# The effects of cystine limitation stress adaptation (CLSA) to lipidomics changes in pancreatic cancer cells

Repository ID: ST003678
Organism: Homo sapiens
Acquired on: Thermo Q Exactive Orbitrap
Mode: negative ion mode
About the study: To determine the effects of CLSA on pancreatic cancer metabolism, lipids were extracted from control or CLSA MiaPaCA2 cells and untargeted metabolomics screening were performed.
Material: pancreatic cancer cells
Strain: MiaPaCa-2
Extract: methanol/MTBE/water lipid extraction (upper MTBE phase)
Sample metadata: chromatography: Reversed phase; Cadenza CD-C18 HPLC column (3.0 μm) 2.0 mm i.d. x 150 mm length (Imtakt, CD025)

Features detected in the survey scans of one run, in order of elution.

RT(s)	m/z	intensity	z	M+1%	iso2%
1083	469.0294	1.2e5	-	-	-
1083	387.1664	1.1e5	-	-	-
1083	521.2609	1.0e5	-	-	-
1083	178.9786	1.0e5	-	-	-
1083	185.0464	9.7e4	-	-	-
1083	487.0202	9.7e4	-	-	-
1083	211.0982	9.7e4	-	-	-
1083	229.0722	9.5e4	-	-	-
1083	768.5228	9.3e4	-	-	-
1087	257.1034	2.9e5	-	-	-
1087	463.2190	2.6e5	-	-	-
1087	229.1085	2.2e5	-	-	-
1087	479.2138	1.9e5	-	-	-
1087	169.0879	1.7e5	-	-	-
1087	255.0878	1.7e5	-	-	-
1087	447.1878	1.6e5	-	-	-
1087	405.1772	1.6e5	-	-	-
1087	239.1293	1.6e5	-	-	-
1087	377.1457	1.5e5	-	-	-
1087	447.2245	1.3e5	-	-	-
1087	263.1137	7.0e4	-	-	-
1087	274.1013	5.7e4	-	-	-
1090	856.5173	6.8e5	-	-	-
1090	259.1187	4.2e5	-	-	-
1090	435.1877	3.0e5	-	-	-
1090	333.1195	2.3e5	-	-	-
1090	323.0140	2.0e5	-	-	-
1090	203.0933	8.0e4	-	-	-
1093	840.5850	6.8e5	1	60	-
1093	187.0620	2.4e5	-	-	-
1096	920.5686	5.0e5	-	-	-
1103	810.5343	5.8e5	-	-	-
1103	646.4566	3.4e5	-	-	-
1112	190.9292	2.9e5	-	-	-
1117	794.5398	6.2e5	-	-	-
1120	171.0671	5.1e5	-	-	-
1127	904.6144	4.8e5	-	-	-
1127	241.1088	2.3e5	-	-	-
1128	810.5333	6.0e5	-	-	-
1131	782.5396	5.1e5	-	-	-
1131	180.9744	2.0e5	-	-	-
1131	291.0080	1.8e5	-	-	-
1131	299.1141	1.7e5	-	-	-
1132	375.1668	1.4e5	-	-	-
1136	244.9858	3.4e5	-	-	-
1136	305.1249	1.9e5	-	-	-
1136	171.1036	1.8e5	-	-	-
1139	814.5053	6.9e5	-	-	-
1139	215.0930	5.6e5	-	-	-
1139	289.1297	4.9e5	-	-	-
1139	273.1346	1.8e5	-	-	-
1139	391.1616	1.8e5	-	-	-
1139	361.1508	1.8e5	-	-	-
1139	213.0777	1.5e5	-	-	-
1139	273.0173	1.3e5	-	-	-
1142	157.0515	5.3e5	-	-	-
1142	780.5825	4.9e5	-	-	-
1142	174.9570	3.2e5	-	-	-
1142	215.1294	2.9e5	-	-	-
1144	786.5699	6.8e5	1	41	-
1144	899.5712	4.8e5	-	-	-
1144	194.9894	3.4e5	-	-	-
1144	761.5879	2.8e5	-	-	-
1150	173.0100	4.7e5	-	-	-
1153	201.0777	4.9e5	-	-	-
1158	752.5299	5.9e5	-	-	-
1158	598.5068	5.2e5	-	-	-
1158	749.1948	1.4e5	-	-	-
1159	816.5195	6.7e5	-	-	-
1159	707.5054	2.1e5	-	-	-
1163	880.5745	5.3e5	-	-	-
1164	273.1348	1.7e5	-	-	-
1166	732.5218	4.6e5	-	-	-
1168	850.5662	2.1e5	-	-	-
1171	180.9744	1.9e5	-	-	-
1171	157.0879	1.7e5	-	-	-
1171	143.0360	1.7e5	-	-	-
1172	197.0827	1.4e5	-	-	-
1172	389.1825	1.2e5	-	-	-
1175	773.5394	5.8e5	-	-	-
1175	920.6373	4.3e5	-	-	-
1175	361.1512	3.0e5	-	-	-
1175	377.1454	1.1e5	-	-	-
1176	317.1247	5.3e5	-	-	-
1176	830.5565	3.0e5	-	-	-
1176	207.1398	1.8e5	-	-	-
1176	401.1822	1.4e5	-	-	-
1176	229.1084	1.2e5	-	-	-
1176	283.1189	8.4e4	-	-	-
1179	688.4971	5.8e5	-	-	-
1179	249.9783	5.7e5	-	-	-
1179	257.1035	2.8e5	-	-	-
1179	247.0827	2.3e5	-	-	-
1179	174.9570	2.2e5	-	-	-
1179	259.0011	1.9e5	-	-	-
1183	850.6037	5.5e5	-	-	-
1183	899.5711	4.1e5	-	-	-
1183	259.1188	3.2e5	-	-	-
1183	345.1559	3.0e5	-	-	-
1183	419.1931	2.6e5	-	-	-
1183	158.9795	2.5e5	-	-	-
1183	291.0077	2.3e5	-	-	-
1183	241.0111	2.2e5	-	-	-
1183	215.1295	2.2e5	-	-	-
1183	245.1034	1.9e5	-	-	-
1183	261.0981	1.8e5	-	-	-
1183	347.1354	1.6e5	-	-	-
1183	175.0622	1.5e5	-	-	-
1183	315.1454	1.5e5	-	-	-
1185	173.0463	4.8e5	-	-	-
1185	215.0930	4.6e5	-	-	-
1185	873.5568	4.4e5	-	-	-
1185	289.1295	4.3e5	-	-	-
1185	143.0723	3.7e5	-	-	-
1185	303.1091	3.1e5	-	-	-
1185	819.5388	3.0e5	-	-	-
1185	194.9893	2.6e5	-	-	-
1185	271.1189	2.4e5	-	-	-
1185	391.1618	2.4e5	-	-	-
1185	305.1247	2.2e5	-	-	-
1185	241.1088	2.1e5	-	-	-
1185	435.1880	2.0e5	-	-	-
1185	299.1140	1.9e5	-	-	-
1185	319.1403	1.0e5	-	-	-
1188	868.6144	6.9e5	1	47	-
1188	373.0107	1.0e5	-	-	-
1190	826.6011	6.4e5	1	69	-
1190	199.0983	3.8e5	-	-	-
1190	234.1587	2.7e5	-	-	-
1190	201.1140	2.6e5	-	-	-
1192	796.5550	5.9e5	-	-	-
1192	838.5678	4.8e5	-	-	-
1194	749.8922	2.4e5	-	-	-
1202	818.5751	6.8e5	-	-	-
1202	699.4982	5.3e5	-	-	-
1207	745.5597	4.7e5	-	-	-
1208	201.1489	6.9e5	-	-	-
1208	201.3996	3.3e5	-	-	-
1211	727.5511	2.5e5	-	-	-
1212	745.5363	6.8e5	-	-	-
1212	761.5392	5.7e5	-	-	-
1212	740.5273	4.8e5	-	-	-
1215	826.6008	6.7e5	-	-	-
1215	802.6020	5.3e5	-	-	-
1221	194.9894	2.7e5	-	-	-
1223	754.5450	4.7e5	-	-	-
1223	763.5521	4.2e5	-	-	-
1229	185.6393	1.7e5	-	-	-
1231	742.5977	6.1e5	-	-	-
1242	273.1348	3.6e5	-	-	-
1242	419.1930	2.7e5	-	-	-
1245	687.5491	6.0e5	-	-	-
1245	276.9920	1.7e5	-	-	-
1248	158.9764	3.6e5	-	-	-
1248	231.0878	3.6e5	-	-	-
1248	257.9395	2.8e5	-	-	-
1248	180.9744	2.3e5	-	-	-
1251	273.0981	4.3e5	-	-	-
1251	712.5327	3.6e5	-	-	-
1251	194.9894	3.6e5	-	-	-
1251	190.9292	3.5e5	-	-	-
1251	161.0465	3.1e5	-	-	-
1251	297.2439	2.2e5	-	-	-
1251	245.1033	2.1e5	-	-	-
1251	303.1091	2.1e5	-	-	-
1251	145.0881	1.2e5	-	-	-
1254	886.5851	3.6e5	-	-	-
1254	856.5758	3.3e5	-	-	-
1254	173.0099	2.8e5	-	-	-
1254	158.9795	2.7e5	-	-	-
1254	143.0360	2.6e5	-	-	-
1254	232.9320	2.3e5	-	-	-
1254	261.0981	1.1e5	-	-	-
1254	355.0206	1.0e5	-	-	-
1256	826.5651	3.5e5	-	-	-
1256	144.9928	2.1e5	-	-	-
1256	841.5864	1.9e5	-	-	-
1256	173.1193	8.6e4	-	-	-
1259	870.6300	5.8e5	-	-	-
1259	754.5429	2.7e5	-	-	-
1261	828.6174	4.4e5	1	39	-
1261	402.0070	1.1e5	-	-	-
1263	171.1038	3.5e5	-	-	-
1263	731.5774	3.1e5	-	-	-
1263	840.5828	3.0e5	-	-	-
1264	856.5377	5.3e5	-	-	-
1264	830.5582	2.2e5	-	-	-
1264	239.0932	9.2e4	-	-	-
1267	704.5279	3.4e5	-	-	-
1268	337.0301	1.2e5	-	-	-
1268	760.5563	1.1e5	-	-	-
1268	149.0256	9.2e4	-	-	-
1270	206.9736	1.0e5	-	-	-
1273	790.5252	5.0e5	-	-	-
1273	305.0236	1.8e5	-	-	-
1273	197.6538	1.1e5	-	-	-
1274	738.5484	4.8e5	1	35	-
1274	836.5488	2.8e5	-	-	-
1274	283.1191	7.7e4	-	-	-
1276	866.5979	2.4e5	-	-	-
1276	659.5054	1.2e5	-	-	-
1276	253.1454	1.0e5	-	-	-
1280	802.6019	4.9e5	-	-	-
1280	846.6083	2.4e5	-	-	-
1280	243.1243	2.0e5	-	-	-
1280	190.0155	1.0e5	-	-	-
1280	673.4857	9.3e4	-	-	-
1283	789.6165	5.0e5	-	-	-
1283	856.6141	4.9e5	-	-	-
1283	908.6447	4.9e5	1	44	-
1283	782.5748	4.7e5	-	-	-
1283	190.9296	3.0e5	-	-	-
1286	824.5855	5.3e5	-	-	-
1286	169.0881	1.8e5	-	-	-
1286	391.0019	1.4e5	-	-	-
1286	243.1604	6.3e4	-	-	-
1290	273.0171	2.2e5	-	-	-
1290	241.1088	2.0e5	-	-	-
1290	476.8769	1.9e5	-	-	-
1290	391.1980	1.5e5	-	-	-
1290	144.0465	1.4e5	-	-	-
1290	176.9989	1.3e5	-	-	-
1292	805.5864	4.7e5	-	-	-
1292	846.5700	4.5e5	-	-	-
1292	818.6248	4.0e5	-	-	-
1292	1150.7519	3.3e5	-	-	-
1292	662.5755	1.6e5	-	-	-
1292	337.0298	1.5e5	-	-	-
1292	263.1138	8.4e4	-	-	-
1292	158.9765	8.4e4	-	-	-
1292	185.1192	6.6e4	-	-	-
1295	806.5955	6.8e5	-	-	-
1295	828.5812	6.1e5	1	57	-
1295	926.6156	5.4e5	1	64	-
1295	816.5813	3.1e5	-	-	-
1295	866.6348	3.1e5	-	-	-
1295	269.2124	2.6e5	-	-	-
1295	363.1666	9.6e4	-	-	-
1299	877.5880	5.3e5	-	-	-
1299	862.5659	4.0e5	-	-	-
1299	213.1504	8.5e4	-	-	-
1299	211.0983	7.9e4	-	-	-
1299	451.0398	6.8e4	-	-	-
1300	169.0516	1.7e5	-	-	-
1300	239.1293	1.7e5	-	-	-
1300	149.0253	7.6e4	-	-	-
1303	894.6653	6.1e5	1	46	-
1303	866.5986	4.6e5	-	-	-
1303	840.5822	4.0e5	1	67	-
1303	158.9795	3.2e5	-	-	-
1303	173.1191	1.5e5	-	-	-
1303	477.2347	7.2e4	-	-	-
1303	271.0018	6.8e4	-	-	-
1306	627.5346	6.2e5	-	-	-
1306	802.6023	5.1e5	1	40	-
1306	255.2332	6.8e4	-	-	-
1309	988.7017	5.5e5	1	81	-
1309	776.5643	4.6e5	-	-	-
1309	849.6020	2.8e5	1	73	-
1309	158.0832	7.0e4	-	-	-
1312	714.5486	5.8e5	1	57	-
1312	846.6067	4.6e5	1	45	-
1312	903.6052	3.5e5	-	-	-
1312	636.5600	2.7e5	-	-	-
1312	363.1666	1.8e5	-	-	-
1312	208.1565	1.7e5	-	-	-
1312	163.0411	8.1e4	-	-	-
1312	253.1448	7.0e4	-	-	-
1314	780.6006	3.4e5	-	-	-
1314	1124.7368	3.0e5	1	67	-
1314	701.5163	2.8e5	1	44	-
1314	1150.7526	2.3e5	-	-	-
1314	154.9753	1.0e5	-	-	-
1314	401.1826	9.0e4	-	-	-
1316	249.9784	6.9e5	-	-	-
1316	776.5863	3.5e5	1	71	-
1316	866.6336	2.6e5	1	78	-
1316	369.0362	1.3e5	-	-	-
1316	423.0084	1.3e5	-	-	-
1316	255.0265	1.2e5	-	-	-
1316	311.9750	7.4e4	-	-	-
1319	792.5965	2.4e5	-	-	-
1319	823.5816	2.3e5	-	-	-
1319	341.0046	1.8e5	-	-	-
1319	402.0072	1.1e5	-	-	-
1319	155.0360	1.1e5	-	-	-
1319	830.5949	9.4e4	-	-	-
1321	740.5631	2.7e5	-	-	-
1321	741.5674	2.2e5	-	-	-
1321	675.5015	2.0e5	-	-	-
1321	297.2439	1.7e5	-	-	-
1324	838.5660	4.7e5	1	43	-
1324	688.5933	4.0e5	1	52	-
1324	231.0879	3.0e5	-	-	-
1324	206.9734	1.7e5	-	-	-
1324	287.1503	1.0e5	-	-	-
1324	387.1668	9.4e4	-	-	-
1324	217.1087	9.2e4	-	-	-
1324	719.5467	8.9e4	-	-	-
1327	923.6526	3.4e5	1	61	-
1327	403.1980	1.7e5	-	-	-
1327	232.9321	1.7e5	-	-	-
1327	347.1354	1.3e5	-	-	-
1327	276.9920	1.3e5	-	-	-
1327	433.1724	1.3e5	-	-	-
1327	257.9395	1.2e5	-	-	-
1327	203.0569	1.1e5	-	-	-
1327	431.1929	1.1e5	-	-	-
1327	345.1197	1.1e5	-	-	-
1327	178.9787	9.4e4	-	-	-
1327	461.2036	9.0e4	-	-	-
1327	215.0570	8.9e4	-	-	-
1327	373.1510	8.8e4	-	-	-
1327	347.1719	8.7e4	-	-	-
1327	185.1191	8.6e4	-	-	-
1327	263.1139	8.4e4	-	-	-
1327	359.1353	8.2e4	-	-	-
1330	936.6756	3.3e5	1	72	-
1330	880.5359	1.9e5	-	-	-
1330	357.1559	1.2e5	-	-	-
1330	472.8829	1.2e5	-	-	-
1330	285.0983	1.1e5	-	-	-
1333	892.6486	5.9e5	1	58	-
1333	910.6599	5.9e5	1	77	-
1333	742.5790	4.1e5	-	-	-
1337	807.5554	2.5e5	-	-	-
1337	188.1018	8.2e4	-	-	-
1340	186.1432	1.4e5	-	-	-
1340	829.5278	9.3e4	-	-	-
1340	405.2140	6.3e4	-	-	-
1342	509.4577	2.7e5	-	-	-
1342	881.6824	2.3e5	1	53	-
1342	881.5398	7.0e4	-	-	-
1345	820.6120	6.3e5	1	42	-
1345	676.5933	3.2e5	1	32	-
1345	766.5817	2.2e5	-	-	-
1348	894.6653	6.6e5	1	47	-
1348	866.6345	4.8e5	-	-	-
1348	823.6101	3.5e5	-	-	-
1348	807.6116	2.2e5	-	-	-
1348	165.0202	6.1e4	-	-	-
1348	172.0989	6.1e4	-	-	-
1351	910.6604	6.5e5	-	-	-
1351	868.6142	4.5e5	1	60	-
1351	613.5087	3.8e5	-	-	-
1351	1236.8081	3.2e5	-	-	-
1351	784.5534	1.6e5	-	-	-
1351	885.6481	1.6e5	-	-	-
1351	939.6792	1.4e5	-	-	-
1351	233.1036	1.2e5	-	-	-
1351	788.5502	1.2e5	-	-	-
1351	914.6160	1.0e5	-	-	-
1351	451.0394	9.4e4	-	-	-
1351	250.1452	8.8e4	-	-	-
1351	271.0826	8.1e4	-	-	-
1351	898.6607	8.1e4	-	-	-
1351	247.1190	7.7e4	-	-	-
1351	333.0185	7.6e4	-	-	-
1351	255.1969	7.4e4	-	-	-
1351	326.9892	7.0e4	-	-	-
1351	675.5018	6.0e4	-	-	-
1355	752.5661	5.7e5	1	64	-
1355	215.0930	5.4e5	-	-	-
1355	273.0981	5.3e5	1	12	-
1355	158.9764	5.2e5	-	-	-
1355	231.0879	4.9e5	-	-	-
1355	245.1033	4.6e5	-	-	-
1355	174.9569	4.4e5	-	-	-
1355	248.9608	3.7e5	-	-	-
1355	257.9394	3.3e5	-	-	-
1355	144.9928	3.3e5	-	-	-
1355	257.1034	3.2e5	-	-	-
1355	917.6183	3.1e5	1	52	-
1355	866.3452	3.0e5	-	-	-
1355	875.6922	3.0e5	-	-	-
1355	187.0620	2.9e5	-	-	-
1355	831.6595	2.8e5	1	45	-
1355	175.0620	2.5e5	-	-	-
1355	143.0360	2.5e5	-	-	-
1355	920.6827	2.4e5	1	72	-
1355	316.9485	2.4e5	-	-	-
1355	259.0824	2.1e5	-	-	-
1355	243.0877	2.1e5	-	-	-
1355	204.9737	2.1e5	-	-	-
1355	827.6501	2.0e5	-	-	-
1355	255.0878	2.0e5	-	-	-
1355	161.0465	1.9e5	-	-	-
1355	217.0723	1.8e5	-	-	-
1355	209.0049	1.8e5	-	-	-
1355	227.0932	1.8e5	-	-	-
1355	683.5340	1.7e5	-	-	-
1355	189.0413	1.5e5	-	-	-
1355	767.5842	1.4e5	-	-	-
1355	481.2300	1.2e5	-	-	-
1355	245.0670	1.2e5	-	-	-
1355	259.9362	1.2e5	-	-	-
1355	159.0308	1.2e5	-	-	-
1355	226.9666	1.1e5	-	-	-
1355	217.1087	1.1e5	-	-	-
1355	299.1504	1.1e5	-	-	-
